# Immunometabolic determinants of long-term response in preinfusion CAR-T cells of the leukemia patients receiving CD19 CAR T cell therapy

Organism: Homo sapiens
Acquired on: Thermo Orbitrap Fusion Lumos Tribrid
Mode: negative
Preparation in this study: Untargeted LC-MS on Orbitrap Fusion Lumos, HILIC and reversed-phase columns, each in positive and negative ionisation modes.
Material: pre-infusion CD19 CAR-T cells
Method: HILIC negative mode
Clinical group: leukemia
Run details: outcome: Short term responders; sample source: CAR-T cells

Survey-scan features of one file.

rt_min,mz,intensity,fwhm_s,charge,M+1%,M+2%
9.76,202.0484,4.8e4,2,-,-,-
9.76,201.0307,3.1e4,8,-,-,-
9.76,296.8825,2.7e4,19,-,-,-
9.77,320.9011,3.8e4,29,-,-,-
9.77,292.9040,3.1e4,22,-,-,-
9.77,112.9878,2.8e4,5,-,-,-
9.77,201.0364,2.7e4,4,-,-,-
9.77,254.9484,1.7e5,22,-,-,-
9.77,380.9094,3.8e4,14,-,-,-
9.77,359.0147,3.6e4,15,-,-,-
9.78,260.9631,2.5e5,27,-,-,-
9.78,283.0284,2.0e5,25,1,18,16
9.78,276.9370,1.8e5,22,1,13,16
9.78,208.9344,1.2e5,19,-,-,-
9.78,196.9947,1.0e5,54,-,-,-
9.78,258.9263,9.1e4,22,-,-,-
9.78,220.9707,6.3e4,25,-,-,-
9.78,280.9083,5.5e4,26,-,-,-
9.78,173.9576,4.7e4,55,-,-,-
9.78,358.9275,3.9e4,15,-,-,-
9.79,154.9474,1.0e5,63,-,-,-
9.79,320.9718,9.1e4,15,1,33,33
9.79,343.0371,7.3e4,14,-,-,-
9.79,203.0291,5.8e4,18,-,-,-
9.79,210.9313,5.1e4,21,-,-,-
9.79,381.0018,2.7e4,11,-,-,-
9.80,298.9190,8.8e4,29,1,16,19
9.80,380.0051,3.4e4,16,-,-,-
9.80,273.8910,3.2e4,25,-,-,-
9.81,256.9457,3.2e4,20,-,-,-
9.82,91.0301,1.5e5,3,-,-,-
9.83,236.9922,9.5e4,18,-,-,-
9.83,261.9644,3.9e4,24,-,-,-
9.84,85.0044,2.4e5,86,-,-,-
9.84,95.0251,1.5e5,9,-,-,-
9.84,379.0038,9.0e4,14,-,-,-
9.84,202.0558,7.0e4,5,-,-,-
9.84,187.0100,5.9e4,18,-,-,-
9.84,255.9487,4.6e4,19,-,-,-
9.84,336.9502,3.7e4,19,-,-,-
9.84,180.9577,3.1e4,18,-,-,-
9.85,91.0302,1.4e5,4,-,-,-
9.85,184.0102,5.1e4,17,-,-,-
9.85,365.0315,3.1e4,28,-,-,-
9.85,179.9610,2.8e4,18,-,-,-
9.85,202.4714,2.8e4,6,-,-,-
9.85,128.0354,1.6e5,3,-,-,-
9.85,173.0041,3.4e4,29,-,-,-
9.86,131.0350,8.1e4,20,-,-,-
9.86,130.9573,3.6e4,33,-,-,-
9.87,202.0490,5.1e4,13,-,-,-
9.87,278.9858,4.3e4,32,-,-,-
9.87,314.9154,2.9e4,19,-,-,-
9.88,124.1219,1.9e5,3,-,-,-
9.88,342.9663,6.5e4,33,-,-,-
9.88,262.9606,4.5e4,21,-,-,-
9.88,402.9750,4.1e4,17,-,-,-
9.92,201.6857,5.1e4,17,-,-,-
9.93,121.0295,1.9e5,10,-,-,-
9.93,95.0251,1.5e5,7,-,-,-
9.94,91.0302,1.3e5,6,-,-,-
9.94,202.1055,4.1e4,18,-,-,-
9.94,292.9827,2.9e4,99,-,-,-
9.95,352.9218,2.8e4,22,-,-,-
9.97,88.0040,2.3e5,9,-,-,-
9.98,202.0606,1.0e5,11,-,-,-
9.98,112.0152,7.2e4,11,-,-,-
9.99,124.1219,2.1e5,6,-,-,-
9.99,128.0354,1.8e5,5,1,7,-
10.00,115.0400,1.8e5,3,-,-,-
10.02,121.0295,1.9e5,5,-,-,-
10.04,202.0442,3.0e4,12,-,-,-
10.04,202.1090,2.8e4,5,-,-,-
10.05,128.0353,1.7e5,5,-,-,-
10.05,91.0302,1.4e5,4,-,-,-
10.06,112.9993,2.7e5,9,-,-,-
10.10,91.0302,1.5e5,6,-,-,-
10.12,121.0295,1.9e5,6,-,-,-
10.12,111.0088,1.6e5,64,-,-,-
10.12,112.0152,6.9e4,14,-,-,-
10.14,202.0612,8.7e4,15,-,-,-
10.14,201.6824,3.3e4,4,-,-,-
10.14,368.8247,3.2e4,67,-,-,-
10.15,124.1219,2.0e5,6,-,-,-
10.15,351.9239,2.6e4,5,-,-,-
10.17,111.0200,3.0e5,6,-,-,-
10.17,112.9993,2.7e5,4,-,-,-
10.17,115.0401,2.0e5,12,-,-,-
10.17,202.4735,3.9e4,12,-,-,-
10.18,132.8679,2.8e4,33,-,-,-
10.20,202.0492,3.1e4,10,-,-,-
10.21,128.0354,1.8e5,7,-,-,-
10.22,286.8983,2.7e4,71,-,-,-
10.23,112.9993,2.8e5,8,-,-,-
10.24,88.0040,2.3e5,9,-,-,-
10.24,121.0296,2.0e5,10,-,-,-
10.24,96.9760,2.9e4,5,-,-,-
10.28,202.0525,3.8e4,5,-,-,-
10.28,88.0041,2.3e5,3,-,-,-
10.32,124.1220,2.0e5,12,-,-,-
10.33,128.0354,1.7e5,4,-,-,-
10.34,121.0296,1.9e5,24,-,-,-
10.35,91.0302,1.4e5,8,-,-,-
10.36,115.0401,1.8e5,10,-,-,-
10.36,201.6828,3.3e4,7,3,38,-
10.39,202.0563,7.5e4,4,-,-,-
10.39,248.8658,2.7e4,75,-,-,-
10.40,96.9759,2.6e4,6,-,-,-
10.43,128.0354,1.7e5,4,-,-,-
10.44,112.9994,2.6e5,3,-,-,-
10.44,91.0302,1.4e5,8,-,-,-
10.47,201.6859,3.2e4,7,-,-,-
10.48,124.1220,1.9e5,10,-,-,-
10.49,117.0194,2.8e5,161,1,5,-
10.49,112.9993,2.8e5,9,-,-,-
10.49,202.0900,1.2e5,6,-,-,-
10.49,208.9209,5.3e4,108,-,-,-
10.50,91.0302,1.4e5,5,-,-,-
10.50,106.0411,3.2e4,11,-,-,-
10.53,210.9099,2.4e5,114,-,-,-
10.53,236.9712,1.1e5,142,-,-,-
10.53,240.9696,5.1e4,77,-,-,-
10.53,342.9798,2.7e4,72,-,-,-
10.53,201.9584,2.6e4,8,-,-,-
10.54,268.9421,2.8e5,116,1,6,4
10.54,308.8870,4.3e4,97,-,-,-
10.55,115.0401,1.8e5,11,-,-,-
10.55,135.0506,7.8e4,180,-,-,-
10.56,158.9391,2.7e4,11,-,-,-
10.56,96.9760,2.7e4,9,-,-,-
10.59,91.0302,1.3e5,2,-,-,-
10.59,270.8476,3.2e4,66,-,-,-
10.60,73.0295,1.3e5,130,-,-,-
10.61,202.0479,2.5e4,6,-,-,-
10.64,234.9758,2.8e5,155,-,-,-
10.64,202.0900,1.4e5,5,-,-,-
10.64,202.0609,7.2e4,11,-,-,-
10.65,88.0040,2.2e5,14,-,-,-
10.66,115.0401,1.9e5,2,-,-,-
10.66,91.0302,1.3e5,6,-,-,-
10.67,247.9563,5.3e4,64,-,-,-
10.68,330.8692,5.1e4,96,-,-,-
10.68,96.9759,2.9e4,3,-,-,-
10.68,352.8510,2.7e4,103,-,-,-
10.70,96.9730,3.6e4,9,-,-,-
10.70,242.9665,3.2e4,72,-,-,-
10.70,201.6851,3.1e4,25,-,-,-
10.71,115.0401,1.9e5,3,-,-,-
10.73,202.0558,5.9e4,13,-,-,-
10.74,124.1220,2.0e5,12,-,-,-
10.74,128.0354,1.8e5,25,-,-,-
10.74,96.9761,4.0e4,6,-,-,-
10.75,91.0302,1.6e5,3,-,-,-
10.77,115.0401,2.0e5,3,-,-,-
10.77,238.8700,2.9e4,71,-,-,-
10.78,202.0518,4.2e4,7,-,-,-
10.80,88.0040,2.3e5,7,-,-,-
10.83,121.0296,2.0e5,12,-,-,-
10.83,91.0302,1.4e5,5,-,-,-
10.84,234.8722,2.7e4,66,-,-,-
10.85,124.1219,1.9e5,4,-,-,-
10.85,202.0898,1.3e5,6,-,-,-
10.85,96.9761,4.1e4,6,-,-,-
10.85,202.4751,3.2e4,4,-,-,-
10.87,202.0299,5.0e4,5,-,-,-
10.87,238.9018,3.2e4,9,-,-,-
10.88,112.9993,3.0e5,19,-,-,-
10.88,88.0040,2.5e5,11,-,-,-
10.88,91.0302,1.5e5,7,-,-,-
10.88,202.0492,2.6e4,6,-,-,-
10.90,128.0354,1.7e5,3,-,-,-
10.91,124.1220,1.9e5,5,-,-,-
10.92,273.9786,4.0e4,46,-,-,-
10.93,115.0401,2.0e5,6,-,-,-
10.94,237.8713,2.7e4,67,-,-,-
11.00,96.9762,4.2e4,9,-,-,-
11.02,128.0354,1.7e5,9,-,-,-
11.02,91.0302,1.6e5,16,-,-,-
11.03,124.1220,2.0e5,13,-,-,-
11.05,101.0357,2.6e4,126,-,-,-
11.06,88.0041,2.4e5,5,-,-,-
11.07,124.0405,1.9e5,81,-,-,-
11.07,202.0899,1.5e5,5,-,-,-
11.09,87.0088,1.7e5,3,-,-,-
11.09,96.9761,4.3e4,4,-,-,-
11.09,202.0296,3.2e4,4,-,-,-
11.10,374.9164,4.3e4,98,-,-,-
11.12,88.0041,2.5e5,5,-,-,-
11.12,87.0088,1.9e5,2,-,-,-
11.12,128.0354,1.8e5,5,-,-,-
11.17,87.0088,2.0e5,4,-,-,-
11.18,128.0354,1.7e5,4,-,-,-
11.18,220.9959,3.2e4,41,-,-,-
11.19,88.0040,2.6e5,3,-,-,-
11.21,124.1220,1.9e5,7,-,-,-
11.22,88.0041,2.5e5,4,-,-,-
11.23,87.0088,2.0e5,4,-,-,-
11.27,112.9994,2.8e5,3,-,-,-
11.27,201.6859,2.8e4,17,-,-,-
11.28,87.0088,2.2e5,9,-,-,-
11.28,202.0486,3.0e4,17,-,-,-
11.28,124.0041,3.0e4,278,-,-,-
11.28,202.0518,2.7e4,7,-,-,-
11.29,115.0401,2.3e5,23,-,-,-
11.29,165.0669,3.0e4,125,-,-,-
11.30,91.0302,1.5e5,4,-,-,-
11.31,358.9441,3.3e4,44,-,-,-
11.31,236.9483,3.1e4,41,-,-,-
11.32,88.0041,2.5e5,4,-,-,-
11.32,128.0354,1.7e5,17,-,-,-
11.33,192.9588,2.6e4,50,-,-,-
11.34,124.1220,1.9e5,21,-,-,-
11.34,292.9134,1.1e5,107,-,-,-
11.34,276.9406,9.0e4,47,-,-,-
11.34,314.9786,7.8e4,97,-,-,-
11.34,159.0776,3.2e4,132,-,-,-
11.35,124.0405,1.9e5,17,-,-,-
11.35,233.9784,9.5e4,98,-,-,-
11.36,88.0041,2.7e5,6,-,-,-
11.37,122.0248,1.5e5,120,-,-,-
11.37,115.0401,2.3e5,8,1,8,-
11.38,91.0302,1.5e5,6,-,-,-
11.39,374.9922,3.9e4,30,-,-,-
11.39,201.6834,3.5e4,9,-,-,-
11.39,218.9597,3.0e4,77,-,-,-
11.43,202.0612,8.4e4,56,-,-,-
11.44,110.0248,8.6e4,254,-,-,-
11.44,174.8286,3.4e4,48,-,-,-
11.46,126.0310,2.6e4,155,-,-,-
11.46,147.0201,2.6e4,160,-,-,-
11.47,170.8333,1.3e5,57,1,7,54
11.47,215.9599,4.5e4,103,-,-,-
11.47,157.0619,2.7e4,184,-,-,-
11.48,114.0197,1.6e5,224,-,-,-
11.48,91.0302,1.6e5,4,-,-,-
11.48,218.0064,9.1e4,40,1,21,-
11.48,118.0299,7.7e4,182,-,-,-
11.48,151.0514,4.5e4,135,-,-,-
11.48,368.8994,4.2e4,31,-,-,-
11.49,202.0580,6.6e4,5,-,-,-
11.50,123.0219,4.9e4,78,-,-,-
11.50,202.9871,3.8e4,39,-,-,-
11.50,202.0503,2.9e4,18,-,-,-
11.51,109.0408,1.0e5,187,-,-,-
11.51,299.0062,9.3e4,44,1,13,-
11.51,105.0194,3.4e4,157,-,-,-
11.52,230.9800,9.3e4,92,-,-,-
11.52,390.9648,5.7e4,34,-,-,-
11.53,208.9304,4.3e4,36,-,-,-
11.53,139.0513,2.7e4,145,-,-,-
11.54,87.0200,4.0e4,119,-,-,-
11.54,416.0223,3.0e4,40,-,-,-
11.54,202.4735,2.8e4,12,-,-,-
11.54,115.0401,2.4e5,8,-,-,-
11.54,87.0088,2.2e5,11,-,-,-
11.54,124.0405,1.8e5,34,1,9,-
11.54,122.0248,1.5e5,10,-,-,-
11.54,245.9437,3.4e4,49,-,-,-
11.55,128.0354,1.8e5,17,-,-,-
11.55,94.0299,1.1e5,141,-,-,-
11.57,91.0302,1.6e5,8,-,-,-
11.58,325.1843,5.1e4,9,-,-,-
11.59,95.0251,2.1e5,149,-,-,-
11.59,202.0547,4.4e4,5,-,-,-
11.59,201.6823,3.1e4,10,-,-,-
11.59,110.0360,2.7e4,143,-,-,-
11.59,381.0092,2.7e4,42,-,-,-
11.62,101.0245,1.8e5,158,-,-,-
11.63,202.0581,7.5e4,5,-,-,-
11.63,86.0248,3.2e4,126,-,-,-
11.64,202.0899,1.4e5,4,-,-,-
11.64,201.6856,3.3e4,10,-,-,-
11.64,202.1024,2.9e4,19,-,-,-
11.64,169.0618,2.6e4,149,-,-,-
11.65,88.0041,2.7e5,18,-,-,-
11.65,115.0401,2.3e5,3,-,-,-
11.66,87.0088,2.4e5,4,-,-,-
11.67,117.0558,5.6e4,201,-,-,-
11.68,168.8363,8.3e4,59,-,-,-
11.68,186.8656,3.6e4,33,-,-,-
11.68,186.8838,2.5e4,38,-,-,-
11.69,115.0401,2.4e5,2,-,-,-
11.69,184.8867,3.4e4,37,-,-,-
11.69,202.4756,3.2e4,8,3,49,-
11.71,116.9286,2.3e5,7,-,-,-
11.71,202.0610,1.1e5,5,-,-,-
11.71,202.0996,6.1e4,9,-,-,-
11.71,123.0564,4.1e4,142,-,-,-
11.72,121.0296,2.8e5,100,-,-,-
11.72,162.8392,2.5e5,52,-,-,-
11.72,87.0088,2.1e5,197,-,-,-
11.72,282.9576,3.7e4,31,-,-,-
11.72,223.0199,3.0e4,173,-,-,-
11.74,202.0519,3.6e4,7,-,-,-
11.75,96.9762,4.3e4,37,-,-,-
11.76,73.0295,1.6e5,221,-,-,-
11.77,202.0595,7.9e4,5,-,-,-
11.79,88.0040,2.4e5,4,-,-,-
11.79,128.0354,1.6e5,192,-,-,-
11.80,160.8421,2.7e5,53,-,-,-
11.80,91.0302,1.7e5,2,-,-,-
11.80,164.8362,8.2e4,45,-,-,-
11.80,202.0554,5.2e4,6,-,-,-
11.80,118.0412,2.9e4,204,-,-,-
11.80,244.8977,2.8e4,55,-,-,-
11.81,92.0254,1.1e5,477,-,-,-
11.81,202.0286,3.2e4,5,-,-,-
11.82,179.0382,6.3e4,22,-,-,-
11.83,336.8874,7.1e4,25,-,-,-
11.84,91.0302,1.6e5,14,-,-,-
11.84,314.9056,3.9e4,23,-,-,-
11.85,202.0898,1.3e5,6,-,-,-
11.85,273.8910,3.0e4,29,-,-,-
11.86,127.0013,7.8e4,181,-,-,-
11.87,196.0485,8.0e4,88,-,-,-
11.88,112.9993,2.7e5,8,-,-,-
11.89,202.0612,9.1e4,6,-,-,-
11.89,274.8872,4.1e4,35,-,-,-
11.90,202.0470,3.7e4,11,-,-,-
11.90,265.9288,2.9e4,51,-,-,-
11.91,201.6862,3.2e4,12,-,-,-
11.91,256.8956,3.1e4,33,-,-,-
11.93,202.4735,3.9e4,16,-,-,-
11.93,338.8986,3.3e4,33,-,-,-
11.94,147.0120,1.2e5,67,1,10,-
11.95,177.9032,3.8e4,44,-,-,-
11.96,114.0276,4.4e4,59,-,-,-
11.96,96.9762,3.5e4,35,-,-,-
11.97,202.0519,3.5e4,5,-,-,-
12.00,85.0044,3.1e5,8,-,-,-
12.00,154.9283,1.1e5,51,-,-,-
12.00,198.9838,4.6e4,50,-,-,-
12.00,202.0480,3.3e4,7,-,-,-
12.01,156.9253,3.2e4,53,-,-,-
12.05,201.6833,3.9e4,7,-,-,-
12.07,112.9889,3.1e4,6,-,-,-
12.08,202.0897,2.1e5,5,-,-,-
12.08,334.8730,6.6e4,37,-,-,-
12.09,202.0608,9.0e4,4,-,-,-
12.10,119.0170,2.7e5,19,-,-,-
12.10,358.9095,3.4e4,30,-,-,-
12.11,213.8796,6.9e4,48,-,-,-
12.11,202.1055,3.4e4,14,-,-,-
12.13,208.9344,1.8e5,72,-,-,-
12.13,91.0302,1.4e5,11,-,-,-
12.13,112.9890,3.2e4,11,-,-,-
12.13,215.8767,3.0e4,51,-,-,-
12.14,202.0602,1.1e5,4,-,-,-
12.14,189.8581,5.1e4,59,-,-,-
12.15,202.0484,3.2e4,5,-,-,-
12.16,202.0512,3.1e4,5,-,-,-
12.16,336.9099,2.8e4,40,-,-,-
12.17,187.8612,8.7e4,62,-,-,-
12.18,210.9313,8.2e4,72,-,-,-
12.18,181.9473,7.4e4,64,-,-,-
12.19,112.9893,3.9e4,5,-,-,-
12.23,115.0401,1.8e5,6,-,-,-
12.25,202.4757,3.9e4,3,-,-,-
12.30,201.6847,4.4e4,16,-,-,-
12.31,91.0302,1.6e5,6,-,-,-
12.31,202.0610,1.1e5,11,-,-,-
12.34,106.0411,3.0e4,5,-,-,-
12.35,202.0893,1.9e5,8,-,-,-
12.35,209.9339,2.7e4,65,-,-,-
12.36,112.9992,2.7e5,9,-,-,-
12.36,91.0302,1.5e5,20,-,-,-
12.41,214.8796,3.0e4,41,-,-,-
12.42,202.4729,3.7e4,13,-,-,-
12.43,201.3522,2.8e4,34,-,-,-
12.43,257.8191,4.4e4,97,-,-,-
12.43,314.8734,3.5e4,71,-,-,-
12.44,434.8613,6.7e4,64,-,-,-
12.44,112.9886,4.0e4,5,-,-,-
12.45,112.9893,4.9e4,4,-,-,-
12.45,254.9065,3.8e4,75,-,-,-
12.45,202.1025,3.4e4,19,-,-,-
12.45,332.8841,2.9e4,64,-,-,-
12.48,92.9280,1.1e5,187,-,-,-
12.49,315.9276,2.9e4,90,-,-,-
12.52,201.6860,4.6e4,9,-,-,-
12.52,202.0609,9.5e4,5,-,-,-
12.53,278.9973,2.6e4,100,-,-,-
12.55,370.8687,4.6e4,51,-,-,-
12.56,101.0608,7.2e4,219,-,-,-
12.58,235.9536,3.2e4,117,-,-,-
12.60,112.9992,2.6e5,34,-,-,-
12.60,286.9119,3.9e4,46,-,-,-
12.62,290.8833,6.0e4,73,-,-,-
12.63,202.0538,4.2e4,10,-,-,-
12.71,94.9251,8.1e4,141,-,-,-
12.71,202.4743,4.1e4,25,-,-,-
12.71,202.0270,2.7e4,8,-,-,-
12.73,350.8501,3.3e4,74,-,-,-
12.73,112.9902,3.1e4,15,-,-,-
12.74,202.0898,1.9e5,7,-,-,-
12.76,202.0519,3.8e4,3,-,-,-
12.80,202.0896,1.6e5,5,-,-,-
12.80,398.9308,3.0e4,94,-,-,-
12.84,202.0578,7.0e4,5,-,-,-
12.86,202.4754,4.0e4,21,-,-,-
